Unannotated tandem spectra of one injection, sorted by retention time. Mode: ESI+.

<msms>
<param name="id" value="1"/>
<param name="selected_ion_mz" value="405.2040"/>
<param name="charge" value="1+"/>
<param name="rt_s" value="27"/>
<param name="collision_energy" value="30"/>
<productMz>344.436 308.048 241.597 126.794 110.253 91.557 91.552 75.187 68.090 65.269 58.821 58.611 53.820</productMz>
<intensity>44 45 42 50 37 49 100 39 32 35 42 32 30</intensity>
</msms>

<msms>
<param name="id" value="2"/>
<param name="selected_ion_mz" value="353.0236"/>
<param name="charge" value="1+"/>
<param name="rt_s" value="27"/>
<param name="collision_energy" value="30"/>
<productMz>353.023 208.535 142.221 128.647 96.585 91.557 91.552 72.045 71.562 70.538 52.388 51.191 50.270</productMz>
<intensity>100 23 22 21 22 23 48 23 21 19 21 19 18</intensity>
</msms>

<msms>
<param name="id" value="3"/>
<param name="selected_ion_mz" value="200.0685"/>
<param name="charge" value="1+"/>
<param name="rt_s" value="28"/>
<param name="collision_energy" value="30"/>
<productMz>145.750 98.984 91.553 65.506 65.021</productMz>
<intensity>44 47 100 36 43</intensity>
</msms>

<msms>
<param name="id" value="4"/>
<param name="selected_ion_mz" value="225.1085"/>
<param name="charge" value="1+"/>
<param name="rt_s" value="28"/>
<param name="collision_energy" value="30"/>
<productMz>179.076 177.886 161.066 160.046 142.035 137.029 124.024 119.040 119.019 118.844 101.009 83.000</productMz>
<intensity>35 3 39 27 100 24 7 3 68 3 17 3</intensity>
</msms>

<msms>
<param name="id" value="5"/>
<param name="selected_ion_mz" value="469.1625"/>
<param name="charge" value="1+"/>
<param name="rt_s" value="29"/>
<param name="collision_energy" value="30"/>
<productMz>405.634 369.235 276.291 261.140 91.554 78.697 75.693</productMz>
<intensity>31 30 35 30 100 24 31</intensity>
</msms>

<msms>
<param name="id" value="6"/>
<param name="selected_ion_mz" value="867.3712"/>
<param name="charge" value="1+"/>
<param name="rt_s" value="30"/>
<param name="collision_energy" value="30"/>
<productMz>453.167 367.072 320.185 301.756 292.343 182.828 89.044 88.889</productMz>
<intensity>100 8 8 8 8 9 7 9</intensity>
</msms>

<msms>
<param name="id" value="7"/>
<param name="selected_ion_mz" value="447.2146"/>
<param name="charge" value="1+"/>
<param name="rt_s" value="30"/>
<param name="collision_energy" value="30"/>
<productMz>268.885 256.913 234.775 109.915 96.974 67.035</productMz>
<intensity>94 90 94 97 100 98</intensity>
</msms>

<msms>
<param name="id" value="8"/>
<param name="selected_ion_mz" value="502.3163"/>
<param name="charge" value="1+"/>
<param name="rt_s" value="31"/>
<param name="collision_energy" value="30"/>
<productMz>265.882 105.487 94.526 91.552 88.113 55.494</productMz>
<intensity>7 6 6 17 100 5</intensity>
</msms>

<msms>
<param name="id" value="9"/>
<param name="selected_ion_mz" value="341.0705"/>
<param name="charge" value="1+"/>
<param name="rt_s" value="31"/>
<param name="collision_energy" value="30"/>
<productMz>176.876 170.317 160.901 115.203 91.554 85.757 72.670 63.138 58.788</productMz>
<intensity>98 34 63 34 100 31 37 29 35</intensity>
</msms>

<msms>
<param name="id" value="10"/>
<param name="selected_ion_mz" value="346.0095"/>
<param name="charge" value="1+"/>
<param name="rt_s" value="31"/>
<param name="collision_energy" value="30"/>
<productMz>225.738 193.516 182.991 112.100 91.556 91.550 68.503 51.812 50.431</productMz>
<intensity>52 51 51 58 86 100 41 41 38</intensity>
</msms>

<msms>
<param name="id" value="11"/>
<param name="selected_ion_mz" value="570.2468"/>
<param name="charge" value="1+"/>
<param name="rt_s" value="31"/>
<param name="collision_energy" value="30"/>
<productMz>472.823 363.404 156.042 155.956 110.096 57.936</productMz>
<intensity>10 10 100 9 10 8</intensity>
</msms>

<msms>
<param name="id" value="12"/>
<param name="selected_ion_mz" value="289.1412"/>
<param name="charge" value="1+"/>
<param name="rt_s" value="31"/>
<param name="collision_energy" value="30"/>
<productMz>289.140 256.321 229.087 194.157 162.976 146.840</productMz>
<intensity>100 84 64 65 65 66</intensity>
</msms>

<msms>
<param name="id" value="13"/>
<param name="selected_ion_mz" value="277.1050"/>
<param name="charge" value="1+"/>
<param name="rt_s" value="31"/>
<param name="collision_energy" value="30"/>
<productMz>277.104 154.923 112.896 96.928 94.930</productMz>
<intensity>100 39 71 62 39</intensity>
</msms>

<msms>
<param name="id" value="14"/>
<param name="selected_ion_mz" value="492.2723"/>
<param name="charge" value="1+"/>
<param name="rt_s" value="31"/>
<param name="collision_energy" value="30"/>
<productMz>223.171 220.147 108.072 96.966 90.991</productMz>
<intensity>79 100 95 79 85</intensity>
</msms>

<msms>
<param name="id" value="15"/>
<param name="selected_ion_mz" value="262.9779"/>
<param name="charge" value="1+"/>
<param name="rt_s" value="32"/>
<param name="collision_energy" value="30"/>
<productMz>253.906 179.076 161.066 119.019 53.954</productMz>
<intensity>26 50 100 84 20</intensity>
</msms>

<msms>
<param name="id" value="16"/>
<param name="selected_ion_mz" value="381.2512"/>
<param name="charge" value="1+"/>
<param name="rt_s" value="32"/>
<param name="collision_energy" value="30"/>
<productMz>381.250 359.863 323.246 240.232 142.027 109.129 52.923</productMz>
<intensity>100 21 47 51 59 23 17</intensity>
</msms>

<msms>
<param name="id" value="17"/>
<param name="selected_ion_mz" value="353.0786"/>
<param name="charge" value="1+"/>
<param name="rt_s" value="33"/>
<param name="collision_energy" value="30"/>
<productMz>177.680 116.563 105.476 91.553 84.800 74.772 67.564 54.384 51.441</productMz>
<intensity>50 43 45 100 42 42 56 38 39</intensity>
</msms>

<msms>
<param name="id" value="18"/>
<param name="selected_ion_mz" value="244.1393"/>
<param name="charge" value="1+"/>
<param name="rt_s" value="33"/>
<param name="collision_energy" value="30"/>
<productMz>184.083 179.076 161.066 161.030 160.046 142.035 137.030 119.019 101.009 55.972 53.988</productMz>
<intensity>8 56 100 6 20 58 39 95 25 4 4</intensity>
</msms>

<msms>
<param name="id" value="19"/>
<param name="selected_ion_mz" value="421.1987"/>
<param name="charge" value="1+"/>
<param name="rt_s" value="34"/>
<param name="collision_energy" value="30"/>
<productMz>418.674 408.186 337.274 68.094</productMz>
<intensity>100 83 97 79</intensity>
</msms>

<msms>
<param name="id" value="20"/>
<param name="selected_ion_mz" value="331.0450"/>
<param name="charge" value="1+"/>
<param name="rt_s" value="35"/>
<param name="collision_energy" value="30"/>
<productMz>305.231 260.313 182.032 98.985 75.036 71.001</productMz>
<intensity>50 59 57 100 52 48</intensity>
</msms>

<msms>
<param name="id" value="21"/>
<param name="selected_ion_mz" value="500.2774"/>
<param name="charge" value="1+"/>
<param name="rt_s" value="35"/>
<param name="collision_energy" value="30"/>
<productMz>446.461 346.213 304.278 257.172 255.098 184.854 125.971 86.097 57.945 54.022</productMz>
<intensity>48 51 50 65 49 49 45 100 44 41</intensity>
</msms>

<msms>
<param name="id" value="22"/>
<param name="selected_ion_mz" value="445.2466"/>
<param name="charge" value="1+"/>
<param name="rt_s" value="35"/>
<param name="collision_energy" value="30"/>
<productMz>325.945 325.901 314.788 213.973 59.061</productMz>
<intensity>15 12 12 13 100</intensity>
</msms>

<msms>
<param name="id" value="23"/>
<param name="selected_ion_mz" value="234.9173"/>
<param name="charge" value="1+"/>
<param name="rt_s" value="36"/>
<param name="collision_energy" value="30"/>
<productMz>190.858 138.943 136.940 79.236 75.718 70.767 69.585 58.622 56.094</productMz>
<intensity>17 16 100 15 17 15 15 13 14</intensity>
</msms>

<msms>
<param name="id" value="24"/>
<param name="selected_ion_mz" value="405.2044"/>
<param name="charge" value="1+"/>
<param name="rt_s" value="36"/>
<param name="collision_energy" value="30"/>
<productMz>247.575 205.525 200.693 197.442 116.768 95.285 91.555 91.550 82.440 79.883 78.656 69.774 64.585 63.900 56.731 50.289</productMz>
<intensity>42 46 46 47 40 38 100 48 39 40 40 40 37 39 39 34</intensity>
</msms>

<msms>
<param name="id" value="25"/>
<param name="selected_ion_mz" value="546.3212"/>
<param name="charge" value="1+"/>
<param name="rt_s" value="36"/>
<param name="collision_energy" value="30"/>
<productMz>540.880 503.165 399.268 288.168 95.086 82.089 60.072 50.910</productMz>
<intensity>30 27 100 23 23 24 18 19</intensity>
</msms>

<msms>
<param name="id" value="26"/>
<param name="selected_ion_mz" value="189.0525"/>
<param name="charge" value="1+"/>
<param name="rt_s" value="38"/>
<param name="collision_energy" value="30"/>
<productMz>172.886 130.086 84.082 60.082</productMz>
<intensity>28 100 83 51</intensity>
</msms>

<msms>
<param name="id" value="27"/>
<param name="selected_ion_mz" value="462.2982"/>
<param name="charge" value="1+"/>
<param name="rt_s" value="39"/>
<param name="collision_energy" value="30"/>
<productMz>292.337 135.402 133.558 130.820 93.170 91.552 72.372</productMz>
<intensity>74 71 60 66 61 100 85</intensity>
</msms>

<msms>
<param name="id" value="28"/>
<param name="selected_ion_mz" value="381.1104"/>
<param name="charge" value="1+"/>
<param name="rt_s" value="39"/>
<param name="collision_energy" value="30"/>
<productMz>354.312 201.683 162.861 116.602 98.197 91.556 91.551 66.344 55.776 50.474 50.204</productMz>
<intensity>81 77 75 75 87 100 77 82 63 65 77</intensity>
</msms>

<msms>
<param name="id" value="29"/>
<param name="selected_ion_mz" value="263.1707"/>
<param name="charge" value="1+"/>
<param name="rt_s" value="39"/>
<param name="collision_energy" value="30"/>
<productMz>179.077 161.066 137.030 119.019 77.911</productMz>
<intensity>60 100 40 97 28</intensity>
</msms>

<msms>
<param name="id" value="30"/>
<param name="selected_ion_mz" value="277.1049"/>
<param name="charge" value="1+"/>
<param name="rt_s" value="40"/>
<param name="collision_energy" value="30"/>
<productMz>277.105 198.211 174.113 130.087 107.123 74.065 69.071 67.099 50.999</productMz>
<intensity>100 64 95 67 64 55 64 79 45</intensity>
</msms>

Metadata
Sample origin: Homo sapiens
Acquired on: Thermo Q Exactive Orbitrap
Extract: methanol
Material: whole blood
Clinical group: healthy control
Method: reversed-phase C18, positive mode
This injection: disease state: Healthy control; sample source: Whole blood
Data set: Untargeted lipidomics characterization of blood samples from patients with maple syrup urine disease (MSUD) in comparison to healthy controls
